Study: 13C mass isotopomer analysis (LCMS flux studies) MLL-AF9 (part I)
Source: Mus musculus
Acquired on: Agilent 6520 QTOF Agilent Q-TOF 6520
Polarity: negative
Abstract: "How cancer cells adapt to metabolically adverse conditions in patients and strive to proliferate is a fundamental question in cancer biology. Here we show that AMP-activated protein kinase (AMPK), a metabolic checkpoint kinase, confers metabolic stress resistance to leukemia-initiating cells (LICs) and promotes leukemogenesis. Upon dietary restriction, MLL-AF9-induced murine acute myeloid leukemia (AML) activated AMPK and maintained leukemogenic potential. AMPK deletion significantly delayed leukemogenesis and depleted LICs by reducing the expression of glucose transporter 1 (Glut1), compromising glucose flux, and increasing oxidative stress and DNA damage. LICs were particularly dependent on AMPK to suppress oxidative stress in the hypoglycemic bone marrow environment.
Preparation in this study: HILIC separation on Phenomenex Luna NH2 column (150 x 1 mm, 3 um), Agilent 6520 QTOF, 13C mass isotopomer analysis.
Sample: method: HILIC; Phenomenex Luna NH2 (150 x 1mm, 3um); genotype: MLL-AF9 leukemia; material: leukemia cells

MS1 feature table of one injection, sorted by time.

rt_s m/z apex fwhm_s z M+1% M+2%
630 765.550 1.2e3 26 - - -
630 304.067 1.2e3 19 - - -
631 864.569 2.2e3 149 1 31 -
631 812.534 2.0e3 95 - - -
631 303.075 1.3e3 13 - - -
631 263.054 1.3e3 10 - - -
632 396.139 2.8e3 32 1 31 -
632 724.514 2.1e3 78 - - -
632 330.082 2.0e3 15 - - -
632 432.123 1.6e3 17 - - -
632 205.082 1.4e3 7 - - -
632 599.232 1.2e3 48 - - -
632 515.277 1.2e3 48 - - -
633 391.283 1.9e3 7 - - -
633 267.097 1.5e3 25 - - -
633 822.609 1.4e3 17 - - -
634 863.566 3.9e3 174 - - -
634 415.176 1.5e3 28 - - -
635 769.535 1.8e3 165 - - -
635 372.134 1.6e3 81 - - -
636 761.517 3.4e3 91 - - -
637 347.086 1.6e3 7 - - -
637 470.252 1.5e3 40 - - -
638 805.986 4.5e3 4 - - -
639 283.263 2.3e3 212 - - -
639 822.598 1.3e3 9 - - -
640 820.613 1.3e3 9 - - -
640 215.032 1.2e3 16 - - -
641 159.844 2.5e3 45 - - -
641 465.145 2.4e3 16 - - -
641 821.626 1.3e3 28 - - -
642 303.076 1.7e3 38 - - -
642 390.128 1.5e3 70 - - -
642 364.887 1.4e3 31 - - -
642 316.061 1.4e3 12 - - -
643 276.050 1.4e3 39 - - -
644 330.081 1.8e3 12 - - -
644 618.235 1.5e3 38 - - -
645 347.091 1.6e3 30 - - -
646 465.152 2.3e3 13 - - -
646 724.518 1.6e3 131 - - -
647 775.902 1.9e3 24 2 95 -
647 470.254 1.3e3 50 - - -
648 307.113 1.9e3 24 - - -
648 997.008 1.9e3 7 - - -
650 502.101 1.2e3 21 - - -
651 877.443 1.6e3 27 2 90 -
653 335.902 1.8e3 43 - - -
653 356.993 1.8e3 128 - - -
653 162.838 1.5e3 166 - - -
653 255.820 1.2e3 23 - - -
654 311.909 2.4e3 118 - - -
655 317.094 1.6e3 22 - - -
655 326.035 1.6e3 69 - - -
655 576.496 1.5e3 27 - - -
656 331.099 2.5e3 8 - - -
656 128.034 1.2e3 38 - - -
660 330.084 1.4e3 10 - - -
662 261.057 2.1e3 12 - - -
662 844.487 1.2e3 9 - - -
662 271.154 1.2e3 94 - - -
663 772.479 1.3e3 54 1 47 -
663 390.127 1.2e3 15 - - -
664 396.862 1.3e3 31 - - -
665 209.933 1.8e3 109 - - -
665 174.955 1.3e3 44 - - -
667 366.885 1.3e3 75 - - -
667 868.493 1.2e3 21 - - -
668 235.180 1.3e3 57 - - -
672 261.054 1.9e3 9 - - -
672 762.544 1.5e3 12 - - -
673 152.882 1.9e3 18 - - -
674 143.106 2.0e3 116 - - -
675 844.491 1.7e3 76 - - -
675 792.572 1.7e3 106 - - -
676 195.046 2.3e3 24 - - -
676 173.956 1.5e3 79 - - -
677 116.972 1.9e3 45 - - -
679 268.799 2.9e3 33 - - -
681 152.882 1.9e3 25 - - -
681 94.925 1.7e3 39 - - -
682 780.506 1.7e3 29 - - -
683 92.927 2.7e3 53 - - -
683 270.797 2.0e3 34 - - -
683 388.128 1.6e3 16 - - -
684 334.126 2.2e3 10 - - -
684 266.802 1.8e3 39 - - -
686 327.034 1.7e3 6 - - -
687 335.901 1.7e3 47 - - -
688 59.014 4.6e3 68 - - -
689 271.099 1.4e3 79 - - -
693 327.031 2.3e3 30 - - -
696 196.903 2.4e3 34 - - -
696 174.956 1.3e3 23 - - -
698 310.901 2.4e3 110 - - -
700 818.589 3.0e3 159 1 54 32
700 246.050 1.5e3 10 - - -
701 233.923 4.8e3 135 - - -
702 168.912 1.6e3 115 - - -
703 233.076 2.3e3 5 - - -
